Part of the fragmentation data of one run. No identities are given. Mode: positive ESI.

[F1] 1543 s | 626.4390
626.4393 999
284.9955 27

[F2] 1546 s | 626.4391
626.4390 999

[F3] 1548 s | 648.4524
648.4521 999

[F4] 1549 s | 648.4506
648.4514 999
265.9635 28
115.0872 25
70.0657 23

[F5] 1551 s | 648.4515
648.4516 999
265.9630 16
115.0876 16

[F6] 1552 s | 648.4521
648.4512 999

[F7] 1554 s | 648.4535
648.4521 999
647.5341 19

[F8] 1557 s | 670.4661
670.4655 999
265.9642 174
226.9529 107
129.9880 58

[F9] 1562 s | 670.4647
670.4645 999
401.9408 21
309.2796 16
265.9633 91
226.9520 42
158.9645 18
129.9881 23
90.9771 29

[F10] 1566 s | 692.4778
692.4791 999
265.9637 51

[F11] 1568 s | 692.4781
692.4777 999
309.2790 32
226.9532 23

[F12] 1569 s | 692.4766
692.4776 999
309.2797 28
284.9930 15
265.9643 17

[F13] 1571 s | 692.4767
692.4783 999
309.2796 30

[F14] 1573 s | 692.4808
692.4788 999
309.2809 31

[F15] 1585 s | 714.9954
714.9942 999
304.9757 82
265.9638 194
226.9536 56
129.9882 92

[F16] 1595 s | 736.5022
736.5041 999
669.5160 43

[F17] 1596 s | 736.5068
736.5043 999
309.2801 38

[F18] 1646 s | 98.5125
97.0100 215
96.0101 223
89.0025 105
88.0047 379
87.0044 999
86.0066 57
83.9970 46
82.9968 169
81.9377 175
79.9968 35
78.9991 123
77.9990 362
74.9375 54
72.9373 465
68.9939 55
59.9300 37
57.9350 135
55.9345 52

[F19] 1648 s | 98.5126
97.0103 148
96.0101 162
90.9478 36
89.0023 52
88.0047 185
87.0043 999
86.0066 78
82.9966 136
81.9375 159
78.9994 69
77.9990 344
74.9377 30
72.9373 447
68.9938 40
57.9346 64
55.9347 96

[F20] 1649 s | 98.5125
97.0097 95
96.9994 26
96.0098 180
89.0021 34
88.0045 133
87.0043 999
86.0071 47
82.9967 129
81.9376 141
78.9988 40
77.9988 325
72.9372 276
68.9936 41
57.9347 35
55.9346 46

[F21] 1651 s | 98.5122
97.0101 107
97.0001 25
96.0097 232
90.9479 25
89.0022 21
88.0046 105
87.0042 999
86.0067 60
82.9967 137
81.9376 115
78.9988 37
77.9990 386
72.9371 310
68.9931 46
57.9345 26
55.9346 43

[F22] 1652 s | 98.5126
97.0101 61
96.9997 26
96.0098 192
89.0022 24
88.0042 86
87.0043 999
86.0065 48
83.9970 21
82.9968 177
81.9375 125
78.9991 50
77.9989 416
72.9371 263
68.9935 50
55.9345 39

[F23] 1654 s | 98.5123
97.0098 61
97.0004 37
96.0095 216
90.9482 22
89.0023 26
88.0048 83
87.0042 999
86.0067 41
82.9966 159
81.9378 113
78.9986 27
77.9988 431
77.0012 27
72.9370 271
68.9936 52
55.9344 48

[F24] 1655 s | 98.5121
97.0096 61
97.0000 37
96.0095 170
88.0045 69
87.0042 999
86.0064 46
82.9967 169
81.9376 107
78.9990 33
77.9988 445
72.9372 260
68.9935 52
55.9344 37

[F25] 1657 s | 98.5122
97.0099 40
97.0000 30
96.0095 180
90.9477 22
88.0046 69
87.0042 999
86.0064 55
82.9966 162
81.9376 109
78.9990 33
77.9988 416
77.0013 24
72.9372 263
68.9936 61
55.9344 40

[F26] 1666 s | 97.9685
96.0098 200
90.9479 28
88.0048 47
87.0042 999
86.0065 102
82.9966 127
81.9376 163
77.9988 324
72.9372 314
68.9939 52
55.9346 68

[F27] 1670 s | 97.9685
96.0091 246
90.9477 27
88.0047 38
87.0039 999
86.0065 46
82.9963 152
81.9374 165
78.9987 29
77.9987 349
72.9370 355
68.9933 42
55.9342 81

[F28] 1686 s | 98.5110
96.0095 204
90.9476 49
87.0041 999
82.9962 111
81.9374 164
77.9985 294
72.9369 352
55.9342 72

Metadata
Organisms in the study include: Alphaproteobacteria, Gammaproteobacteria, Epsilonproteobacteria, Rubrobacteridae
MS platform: maXis
Method: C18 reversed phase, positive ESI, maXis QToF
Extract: acetone extract of biomass
Material: bacterial cells
Project: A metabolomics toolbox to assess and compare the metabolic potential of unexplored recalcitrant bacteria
